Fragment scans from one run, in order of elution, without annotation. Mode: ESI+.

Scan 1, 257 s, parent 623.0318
623.0318:100%
540.0038:87%
477.9847:33%
558.0150:29%
393.9623:21%
475.9897:21%
455.9825:17%
415.9660:13%
413.9691:12%
331.9431:11%
541.0053:10%
351.9491:8%
289.9294:7%
457.9769:5%
269.9230:5%
353.9477:4%
373.9555:4%
395.9594:4%

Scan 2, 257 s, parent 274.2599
274.2593:100%
106.0539:16%
256.2478:12%
88.0407:8%
102.0572:5%
105.0380:5%
159.0931:5%
70.0273:4%
109.0327:4%
212.2168:4%
183.0960:3%
119.0574:3%
131.0571:3%
145.0773:3%
121.0700:3%
171.0933:3%
189.1412:3%
109.0698:3%

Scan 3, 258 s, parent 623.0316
623.0316:100%
540.0035:92%
477.9850:39%
558.0153:31%
475.9890:22%
393.9630:21%
455.9815:17%
413.9707:14%
331.9421:13%
415.9655:12%
541.0082:11%
351.9507:9%
289.9299:6%
290.9134:6%
457.9791:6%
373.9565:5%
269.9203:5%
291.9254:4%

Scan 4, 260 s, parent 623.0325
623.0317:100%
540.0041:85%
477.9844:35%
558.0141:30%
393.9621:21%
475.9888:19%
455.9824:19%
415.9651:13%
413.9690:12%
331.9423:11%
541.0063:10%
351.9494:8%
457.9786:5%
289.9302:5%
478.9867:4%
290.9136:4%
353.9459:4%

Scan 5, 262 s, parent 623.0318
623.0323:100%
540.0041:98%
477.9856:36%
558.0153:34%
475.9897:23%
393.9626:22%
455.9838:16%
413.9697:13%
415.9673:13%
331.9432:12%
541.0054:10%
351.9505:8%
457.9785:7%
289.9292:7%
290.9127:5%
353.9449:5%
287.9349:4%
373.9558:4%

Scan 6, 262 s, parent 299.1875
145.0743:100%
299.1873:32%
131.0568:15%
146.0784:10%
197.1111:9%
284.1621:7%
169.0777:6%
147.0898:5%
119.0548:5%
171.0933:4%
130.0487:4%
105.0377:3%
159.0925:3%
253.1794:3%
157.0756:3%
121.0708:3%
143.0589:3%
183.0945:3%

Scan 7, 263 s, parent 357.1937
357.1931:100%
299.1913:15%
253.1781:13%
211.1292:11%
145.0733:11%
189.1097:10%
355.1745:9%
171.0935:9%
133.0716:8%
131.0576:8%
121.0713:7%
355.1394:6%
135.0903:6%
181.0780:6%
217.1051:5%

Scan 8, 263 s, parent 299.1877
145.0745:100%
299.1878:26%
131.0569:21%
146.0780:11%
119.0547:8%
197.1108:8%
147.0898:7%
169.0771:6%
130.0489:6%
171.0927:5%
105.0375:4%
284.1638:4%
157.0751:4%
143.0583:4%
129.0410:4%
253.1794:4%
183.0949:4%
117.0394:3%

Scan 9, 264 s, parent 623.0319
623.0322:100%
540.0039:83%
477.9851:32%
558.0149:30%
475.9905:18%
393.9634:17%
455.9822:15%
413.9700:12%
415.9648:12%
541.0067:9%
331.9428:9%
351.9503:8%
289.9322:6%
457.9781:6%
329.9478:5%
287.9341:4%
478.9822:4%
353.9475:4%

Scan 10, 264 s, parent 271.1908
223.1304:100%
238.1544:64%
143.0584:34%
171.0933:33%
131.0576:33%
189.1047:31%
129.0405:27%
155.0597:25%
128.0336:18%
224.1324:18%
183.0937:17%
157.0768:17%
109.0703:15%
142.0513:15%
169.0768:15%
253.1801:15%
201.1077:14%
141.0423:12%

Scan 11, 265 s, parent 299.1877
145.0744:100%
299.1874:23%
131.0568:22%
146.0781:10%
197.1113:9%
119.0553:8%
147.0900:8%
169.0775:6%
130.0488:5%
105.0371:5%
284.1636:5%
171.0929:5%
143.0589:5%
183.0944:4%
117.0388:4%
159.0917:4%
157.0760:4%
129.0413:4%

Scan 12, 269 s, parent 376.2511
376.2504:100%
302.1732:44%
292.1881:29%
293.1732:20%
209.1087:18%
218.1100:10%
303.1758:9%
275.1600:8%
208.1273:6%
315.1796:5%
126.0268:4%
219.0944:4%
294.1801:3%
276.1680:3%
210.1115:2%
228.0921:2%
358.2334:2%
143.0593:2%

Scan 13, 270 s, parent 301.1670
109.0701:100%
131.0573:90%
133.0363:77%
255.1579:72%
301.1669:64%
143.0586:39%
117.0383:31%
145.0737:21%
119.0545:19%
155.0596:15%
185.0712:15%
183.0950:15%
157.0772:14%
95.0511:14%
211.1266:13%
199.0883:12%
173.0713:12%
147.0540:11%

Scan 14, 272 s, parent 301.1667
131.0565:100%
255.1572:75%
133.0369:65%
109.0690:63%
301.1645:50%
145.0754:48%
143.0586:32%
155.0602:24%
147.0524:17%
167.0120:16%
95.0513:15%
211.1292:15%
157.0754:14%
119.0538:12%
117.0380:12%
171.0941:10%
134.0390:10%
146.0792:10%

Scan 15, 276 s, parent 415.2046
119.0553:100%
135.0531:15%
107.0530:12%
120.0580:11%
91.0205:7%
95.0513:4%
413.2163:4%
136.0562:4%
93.0357:4%
133.0380:3%
157.0780:3%
173.1073:3%
161.0731:3%
115.0226:3%
145.0734:3%
123.0504:2%
171.0945:2%
111.0111:2%

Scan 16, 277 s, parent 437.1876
437.1875:100%
147.0917:10%
152.0350:10%
145.0752:9%
133.0708:9%
435.2289:8%
173.1054:8%
161.0696:6%
95.0528:6%
434.2491:6%
259.1526:6%
225.1459:5%
191.0822:5%
157.0756:5%
303.1066:5%
100.0770:5%
91.0170:5%

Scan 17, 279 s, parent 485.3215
485.3209:100%
451.3142:20%
467.3120:19%
469.3279:12%
175.1254:10%
189.1417:10%
433.3070:10%
483.2909:9%
173.1089:8%
193.1367:8%
187.1261:7%
468.3179:7%
133.0718:7%
215.1238:7%
185.1105:6%
452.3132:5%
421.3115:5%
231.1560:5%

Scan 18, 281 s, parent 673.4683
291.2184:100%
301.2035:94%
337.2269:59%
319.2153:48%
273.2057:28%
302.2059:22%
292.2213:21%
338.2310:14%
320.2187:12%
283.1924:11%
209.1332:11%
255.1944:11%
149.1066:10%
274.2112:10%
165.1028:7%
135.0897:7%
161.1077:6%
245.2083:6%

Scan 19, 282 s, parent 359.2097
329.0538:100%
301.0569:12%
350.1997:11%
344.0781:11%
330.0597:9%
349.1930:9%
326.0718:8%
359.2049:7%
343.0683:7%
315.0751:7%
331.1818:7%
357.1943:5%
105.0353:5%
120.9967:4%
95.0510:4%
257.0865:4%
286.0350:4%
300.0502:3%

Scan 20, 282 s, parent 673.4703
291.2183:100%
301.2038:83%
319.2153:45%
337.2261:34%
273.2064:31%
292.2223:24%
302.2079:19%
320.2167:13%
149.1060:9%
135.0894:9%
338.2279:8%
161.1087:7%
283.1929:7%
221.1346:7%
209.1330:7%
255.1976:6%
165.1023:6%
245.2091:6%

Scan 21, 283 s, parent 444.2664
444.2653:100%
145.0738:9%
211.1307:9%
187.0907:7%
135.0512:7%
147.0919:6%
135.0884:6%
175.0919:6%
442.2635:6%
173.1073:6%
161.0770:6%
187.1259:6%
203.0891:5%
228.1654:5%
409.3343:5%
207.0907:5%
289.2049:5%

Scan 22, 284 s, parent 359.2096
329.0547:100%
330.0613:15%
344.0802:13%
343.0732:9%
131.0203:8%
301.0599:7%
326.0655:7%
314.0292:6%
105.0359:5%
131.0544:5%
107.0539:5%
346.1024:4%

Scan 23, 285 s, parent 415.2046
119.0552:100%
135.0522:17%
107.0545:10%
133.0384:10%
91.0185:9%
413.2209:8%
131.0560:6%
120.0590:6%
117.0397:5%
199.1331:5%
133.0717:5%
105.0359:4%
147.0892:4%
145.0741:4%
121.0362:4%
166.0984:4%
159.0555:4%
197.1143:4%

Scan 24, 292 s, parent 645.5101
277.2382:100%
323.2462:52%
305.2350:42%
278.2412:21%
259.2262:19%
149.1069:18%
181.0991:17%
135.0882:17%
287.2245:14%
306.2361:13%
324.2507:13%
195.1167:8%
177.1398:8%
109.0691:7%
163.1235:7%
95.0512:7%
143.1172:6%
288.2273:5%

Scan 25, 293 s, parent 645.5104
277.2379:100%
323.2464:35%
305.2348:34%
135.0890:20%
278.2415:19%
149.1064:14%
181.0993:13%
324.2487:12%
163.1236:12%
287.2200:12%
259.2285:12%
143.1173:9%
151.1236:9%
306.2395:9%
315.1856:7%
333.1923:6%
133.0753:6%
191.1576:6%

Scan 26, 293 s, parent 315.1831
187.0896:100%
199.0902:17%
213.1080:16%
171.0565:15%
315.1835:12%
147.0543:10%
188.0929:10%
227.1242:8%
145.0381:7%
131.0569:6%
209.1133:6%
157.0401:6%
269.1744:5%
129.0419:4%
173.0726:3%
172.0614:3%
117.0390:2%
226.1155:2%

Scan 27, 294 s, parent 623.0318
623.0313:100%
540.0039:90%
477.9854:38%
558.0153:30%
475.9901:21%
393.9643:21%
455.9836:18%
413.9708:14%
415.9650:13%
331.9428:12%
541.0058:11%
351.9517:7%
289.9303:6%
457.9776:6%
353.9458:5%
290.9131:4%
291.9260:4%
333.9381:4%

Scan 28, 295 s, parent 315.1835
187.0897:100%
213.1078:18%
199.0905:17%
188.0928:14%
147.0537:13%
171.0569:13%
315.1837:10%
145.0378:10%
227.1251:9%
157.0398:8%
131.0570:6%
173.0723:6%
209.1126:6%
269.1738:6%
159.0922:3%
200.0957:3%
129.0394:3%
117.0389:3%

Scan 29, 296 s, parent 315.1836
187.0896:100%
213.1082:16%
199.0908:15%
171.0573:15%
147.0540:11%
188.0934:11%
157.0393:9%
315.1833:7%
145.0376:7%
227.1254:6%
131.0565:6%
269.1758:5%
209.1125:4%
173.0730:4%
117.0395:4%
172.0618:3%
143.0569:3%
171.0932:2%

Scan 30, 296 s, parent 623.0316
623.0317:100%
540.0038:86%
477.9851:34%
558.0137:26%
475.9897:21%
393.9632:20%
455.9817:14%
415.9645:11%
413.9685:11%
541.0073:10%
331.9454:9%
351.9510:8%
457.9778:7%
269.9217:5%
353.9455:4%
289.9307:4%
290.9136:4%
395.9593:4%

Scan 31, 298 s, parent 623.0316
623.0327:100%
540.0037:84%
477.9853:36%
558.0152:30%
475.9897:21%
393.9632:20%
455.9830:18%
413.9693:13%
541.0056:12%
415.9670:11%
331.9429:10%
351.9507:8%
289.9305:6%
353.9446:6%
457.9788:6%
125.9623:4%
287.9330:4%
290.9142:4%

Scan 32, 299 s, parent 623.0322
623.0316:100%
540.0043:97%
477.9848:34%
558.0149:33%
475.9881:21%
393.9619:20%
455.9832:17%
415.9648:13%
413.9695:13%
541.0067:13%
331.9434:12%
457.9777:7%
289.9293:7%
351.9500:7%
269.9211:5%
373.9570:5%
478.9835:5%
353.9453:4%

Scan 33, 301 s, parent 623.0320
623.0319:100%
540.0043:87%
477.9858:34%
558.0150:29%
393.9632:23%
475.9902:21%
455.9821:18%
413.9701:13%
331.9426:11%
415.9658:10%
541.0065:10%
351.9498:8%
289.9294:7%
457.9760:7%
290.9148:5%
353.9479:4%
333.9386:4%
478.9842:4%

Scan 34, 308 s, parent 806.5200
806.5186:100%
335.2072:2%
184.0515:1%
349.2222:1%
778.5172:1%
411.7370:1%
247.1138:1%
207.0798:1%
803.4592:1%

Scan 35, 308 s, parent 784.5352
558.3620:100%
298.1999:93%
227.1573:93%
784.5345:93%
445.2758:83%
671.4484:75%
374.2378:72%
261.1447:67%
411.2901:66%
332.1867:63%
513.3414:60%
185.1062:53%
756.5433:50%
626.4288:47%
524.3787:45%
672.4531:44%
295.2261:42%
643.4526:37%

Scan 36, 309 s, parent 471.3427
471.3420:100%
425.3346:19%
189.1418:19%
235.1519:14%
175.1250:11%
217.1401:9%
271.1921:8%
135.0889:6%
426.3389:6%
407.3231:5%
187.1254:5%
121.0718:5%
317.1978:4%
147.0894:4%
119.0568:4%
191.1582:3%
199.1279:3%
133.0736:3%

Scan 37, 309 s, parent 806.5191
806.5196:100%
778.5117:1%
335.2094:1%
317.1981:1%
804.4658:1%
349.2271:1%

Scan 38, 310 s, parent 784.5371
784.5370:100%
558.3656:90%
227.1562:87%
411.2914:74%
261.1430:64%
298.1990:63%
332.1857:58%
445.2747:54%
671.4517:52%
317.1970:50%
340.2493:39%
513.3430:38%
530.3655:35%
185.1068:34%
253.1737:30%
400.2522:29%
366.2688:28%
374.2332:27%

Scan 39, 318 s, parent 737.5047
737.5048:100%
184.0515:5%
735.4520:2%
343.2136:2%
735.3947:2%
419.2000:2%
257.1042:1%
133.0739:1%

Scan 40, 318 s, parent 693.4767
693.4785:100%
691.4094:4%
349.2278:4%
184.0505:3%
375.1984:2%
131.0565:2%
181.0596:1%
95.0514:1%
189.1076:1%
343.2115:1%
89.0236:1%
389.2150:1%
93.0315:1%
185.0568:1%
373.1896:1%

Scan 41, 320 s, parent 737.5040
737.5062:100%
184.0511:6%
735.4578:4%
734.4503:4%
395.2690:4%
735.4146:3%
735.5159:3%
271.1841:2%
285.1686:2%
187.1259:2%
255.1949:2%
350.1648:2%
691.4236:2%
137.0678:2%

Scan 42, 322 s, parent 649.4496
649.4504:100%
337.2234:11%
647.3881:7%
299.1879:5%
207.0735:5%
173.1073:5%
269.1755:4%
382.2922:4%
184.0523:4%
335.2171:3%
315.1822:3%
147.0894:3%
109.0684:3%
301.2049:3%
201.1422:3%
305.1597:3%
149.1057:3%
177.1418:2%

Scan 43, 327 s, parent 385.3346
268.2850:100%
310.2987:59%
311.2942:25%
97.0311:24%
109.0693:24%
292.2862:22%
385.3351:19%
269.2885:19%
95.0528:14%
97.0679:13%
83.0494:12%
149.1082:11%
121.0714:10%
111.0865:10%
282.3004:9%
293.2872:9%
103.0155:9%
324.3178:8%

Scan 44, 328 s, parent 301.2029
133.0725:100%
159.0916:45%
131.0572:37%
173.1092:35%
117.0398:19%
143.0582:16%
185.1105:13%
105.0378:13%
109.0702:12%
134.0762:12%
145.0753:12%
157.0767:11%
147.0909:10%
199.1250:5%
161.1046:5%
187.1271:4%
255.1872:4%
132.0604:4%

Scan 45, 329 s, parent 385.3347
268.2854:100%
310.2980:51%
292.2862:31%
311.2962:27%
269.2885:23%
385.3329:16%
149.1063:16%
103.0186:13%
97.0326:11%
93.0359:11%
282.3012:10%
293.2741:10%
107.0530:9%
83.0494:9%
97.0665:8%
111.0859:6%
275.2607:6%
69.0307:6%

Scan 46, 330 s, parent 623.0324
623.0317:100%
540.0038:91%
477.9845:36%
558.0155:29%
475.9895:20%
455.9814:19%
393.9631:19%
331.9425:13%
413.9706:13%
415.9655:13%
541.0072:10%
351.9504:8%
289.9304:7%
457.9791:6%
353.9472:5%
333.9382:5%
269.9221:5%
287.9360:4%

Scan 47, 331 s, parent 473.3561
189.1418:100%
175.1248:70%
105.0364:41%
135.0884:38%
191.1562:37%
427.3465:30%
177.1397:30%
119.0559:29%
201.1423:27%
425.3321:24%
133.0735:24%
149.1066:23%
161.1086:22%
217.1388:22%
233.1726:20%
203.1598:19%
215.1588:19%
235.1515:18%

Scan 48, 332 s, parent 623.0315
540.0037:100%
623.0317:96%
477.9850:37%
558.0146:29%
393.9625:20%
455.9824:18%
475.9884:18%
415.9654:13%
413.9695:13%
541.0046:10%
331.9416:9%
351.9497:8%
457.9769:7%
289.9298:6%
311.9346:5%
353.9453:5%
478.9840:4%
373.9560:4%

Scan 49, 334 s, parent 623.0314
623.0322:100%
540.0037:91%
477.9852:35%
558.0156:34%
393.9633:21%
475.9896:21%
455.9819:21%
413.9703:15%
331.9420:11%
415.9649:11%
541.0067:10%
351.9504:8%
289.9302:7%
457.9773:6%
269.9235:5%
333.9386:4%
329.9478:4%
478.9818:4%

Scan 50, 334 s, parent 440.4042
340.3100:100%
283.2504:57%
440.4062:36%
341.3153:32%
102.0581:14%
300.2760:11%
123.0864:8%
95.0504:8%
284.2541:8%
342.3173:7%
137.0695:6%
121.0721:5%
107.0531:5%
109.0679:5%
81.0327:5%
105.0367:4%
157.0759:4%
85.0284:4%

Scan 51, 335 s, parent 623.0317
623.0313:100%
540.0031:87%
477.9845:34%
558.0148:31%
475.9911:19%
393.9637:18%
455.9831:16%
413.9700:12%
415.9658:11%
541.0078:11%
331.9438:10%
289.9292:8%
351.9497:7%
457.9778:6%
290.9135:5%
269.9217:4%
353.9460:4%
478.9831:4%

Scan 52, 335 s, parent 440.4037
340.3114:100%
283.2504:71%
440.4057:31%
284.2550:21%
341.3149:20%
102.0582:17%
300.2779:13%
123.0879:10%
149.1051:9%
81.0329:8%
135.0856:8%
95.0508:7%
201.1399:7%
171.0923:6%
69.0305:6%
301.2814:6%
133.0705:5%
189.1394:5%

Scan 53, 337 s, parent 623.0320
623.0316:100%
540.0040:90%
477.9850:36%
558.0150:29%
475.9893:20%
393.9635:19%
455.9817:18%
413.9711:14%
415.9657:14%
331.9427:11%
351.9514:10%
541.0051:10%
457.9776:8%
289.9301:6%
329.9460:5%
269.9225:5%
353.9450:5%
125.9619:4%

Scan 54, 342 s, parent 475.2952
307.0973:100%
363.1624:82%
251.0314:77%
364.1664:17%
308.0996:14%
252.0351:10%
157.0747:6%
419.2248:6%
473.3445:5%
189.0647:5%
147.0906:5%
174.9933:4%
309.1022:4%
119.0543:4%
149.1066:4%
107.0176:4%
183.0933:4%
229.1063:4%

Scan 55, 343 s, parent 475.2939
251.0320:100%
307.0973:76%
363.1625:69%
252.0352:25%
364.1637:21%
308.1035:17%
95.0488:9%
105.0380:9%
159.0905:6%
269.0414:6%
107.0551:6%
365.1679:6%
135.0891:6%
458.3349:6%
81.0326:5%
109.0327:5%
145.0757:5%
199.1275:5%

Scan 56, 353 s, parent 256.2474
256.2483:100%
88.0421:15%
102.0577:11%
116.0769:5%

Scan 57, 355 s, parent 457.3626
163.1238:100%
411.3542:97%
149.1057:71%
203.1591:69%
189.1408:56%
191.1578:53%
135.0903:45%
412.3563:41%
107.0535:37%
95.0516:36%
121.0703:34%
109.0699:31%
177.1408:30%
231.1923:27%
175.1252:26%
164.1264:25%
315.2200:24%
147.0894:24%

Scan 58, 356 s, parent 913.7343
439.3505:100%
411.3543:94%
191.1579:85%
203.1598:38%
249.1678:33%
412.3576:33%
440.3521:29%
205.1729:16%
192.1636:15%
204.1622:14%
393.3453:13%
247.1502:10%
189.1420:9%
163.1223:9%
911.5823:8%
217.1742:8%
911.5336:8%
457.3251:8%

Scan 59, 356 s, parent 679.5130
677.4833:100%
269.2096:48%
566.4273:42%
298.1986:33%
185.1063:32%
453.3337:28%
382.2956:26%
567.4373:21%
157.1070:19%
651.5223:19%
467.3912:16%
676.4355:15%
340.2502:14%
156.1498:14%
184.0531:13%
283.2565:13%
86.0606:13%
495.3830:13%

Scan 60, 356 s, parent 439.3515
203.1591:100%
191.1579:57%
189.1420:43%
205.1751:22%
147.0902:21%
133.0728:19%
121.0714:19%
149.1064:18%
204.1624:17%
119.0552:16%
135.0891:15%
161.1085:15%
249.1688:12%
163.1237:12%
95.0516:12%
107.0529:12%
192.1610:12%
201.1428:12%

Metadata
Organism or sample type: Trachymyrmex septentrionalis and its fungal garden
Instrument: impact HD
Study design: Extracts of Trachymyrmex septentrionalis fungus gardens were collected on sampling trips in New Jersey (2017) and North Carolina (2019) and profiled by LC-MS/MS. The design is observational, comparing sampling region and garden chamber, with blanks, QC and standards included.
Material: fungus garden
Extract: dichloromethane:methanol 2:1
Latitude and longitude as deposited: 39.87 N, 74.53 W
Project: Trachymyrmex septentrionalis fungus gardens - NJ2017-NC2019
